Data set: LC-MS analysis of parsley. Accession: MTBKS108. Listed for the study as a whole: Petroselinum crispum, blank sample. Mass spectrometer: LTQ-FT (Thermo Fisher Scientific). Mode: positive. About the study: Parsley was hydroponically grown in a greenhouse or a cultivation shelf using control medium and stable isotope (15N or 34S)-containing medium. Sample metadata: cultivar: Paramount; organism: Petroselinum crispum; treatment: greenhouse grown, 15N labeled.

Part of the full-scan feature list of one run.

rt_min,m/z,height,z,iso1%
103.16,529.317,6.4e4,1,26
103.16,541.317,5.1e4,-,-
103.16,489.302,4.4e4,1,12
103.16,489.267,3.6e4,-,-
103.16,581.586,3.5e4,-,-
103.16,555.333,3.2e4,-,-
103.16,650.005,3.1e4,-,-
103.16,571.328,3.1e4,-,-
103.16,526.198,3.0e4,-,-
103.16,1381.226,2.8e4,-,-
103.16,613.895,2.8e4,-,-
103.19,494.244,1.1e5,-,-
103.19,517.320,6.2e4,-,-
103.19,572.332,5.7e4,-,-
103.19,502.282,3.6e4,-,-
103.19,493.222,3.1e4,-,-
103.19,492.284,2.5e4,-,-
103.19,572.317,2.4e4,-,-
103.22,503.304,9.1e4,-,-
103.22,510.217,9.0e4,-,-
103.22,502.295,5.1e4,1,8
103.22,650.032,3.8e4,-,-
103.22,491.285,3.1e4,-,-
103.22,480.466,2.9e4,-,-
103.22,1381.262,2.5e4,-,-
103.25,875.447,5.5e4,1,46
103.25,597.273,4.5e4,1,23
103.25,577.341,4.0e4,-,-
103.27,567.255,7.1e4,1,41
103.27,526.217,3.3e4,-,-
103.27,581.606,3.2e4,-,-
103.27,485.270,2.8e4,1,34
103.27,613.917,2.5e4,-,-
103.31,581.571,3.3e4,-,-
103.34,513.298,5.0e4,-,-
103.34,522.359,2.9e4,1,32
103.37,616.415,7.0e4,-,-
103.37,613.890,2.5e4,-,-
103.40,624.202,2.6e4,-,-
103.40,205.195,2.4e4,-,-
103.43,655.378,1.0e5,1,41
103.43,736.669,2.5e4,-,-
103.46,617.405,5.4e4,1,41
103.48,581.570,4.4e4,-,-
103.48,526.183,4.1e4,-,-
103.48,649.992,3.8e4,-,-
103.48,831.421,3.0e4,1,52
103.48,480.432,2.8e4,-,-
103.48,690.615,2.8e4,-,-
103.48,205.195,2.7e4,-,-
103.51,337.186,4.5e4,1,14
103.51,581.579,3.6e4,-,-
103.51,613.181,3.3e4,1,20
103.51,526.190,3.1e4,-,-
103.51,466.192,2.6e4,-,-
103.54,553.246,2.6e4,-,-
103.57,533.320,4.1e4,1,21
103.57,500.327,2.9e4,-,-
103.57,444.245,2.6e4,-,-
103.57,450.219,2.4e4,-,-
103.61,526.210,4.7e4,-,-
103.61,581.597,4.4e4,-,-
103.61,613.909,3.5e4,-,-
103.61,480.454,3.3e4,-,-
103.61,736.684,3.0e4,-,-
103.61,552.516,2.6e4,-,-
103.61,1381.240,2.5e4,-,-
103.67,526.204,3.6e4,-,-
103.67,480.448,2.6e4,-,-
103.71,631.115,3.2e4,1,42
103.73,746.523,4.6e4,1,46
103.76,536.167,7.9e4,1,10
103.76,557.096,5.8e4,1,31
103.76,526.195,3.5e4,-,-
103.76,480.440,2.5e4,-,-
103.79,537.166,2.6e4,-,-
103.85,581.580,4.1e4,-,-
103.85,526.189,3.9e4,-,-
103.85,649.992,3.6e4,-,-
103.85,613.890,3.0e4,-,-
103.85,480.435,2.8e4,-,-
103.85,552.497,2.7e4,-,-
103.85,690.625,2.6e4,-,-
103.88,565.405,1.1e5,1,46
103.88,600.429,3.6e4,1,29
103.88,631.401,2.4e4,1,45
103.92,602.430,8.5e4,1,21
103.92,661.412,4.2e4,1,50
103.92,1218.878,2.4e4,2,165
103.99,633.417,3.2e4,-,-
103.99,649.412,3.1e4,-,-
104.02,581.572,3.0e4,-,-
104.06,722.438,9.5e4,1,31
104.09,645.417,4.2e4,1,42
104.18,808.560,4.0e4,1,38
104.21,459.326,5.7e4,1,30
104.25,947.517,4.8e4,1,45
104.28,931.542,4.8e4,1,45
104.31,526.215,3.0e4,-,-
104.35,678.411,4.6e4,1,27
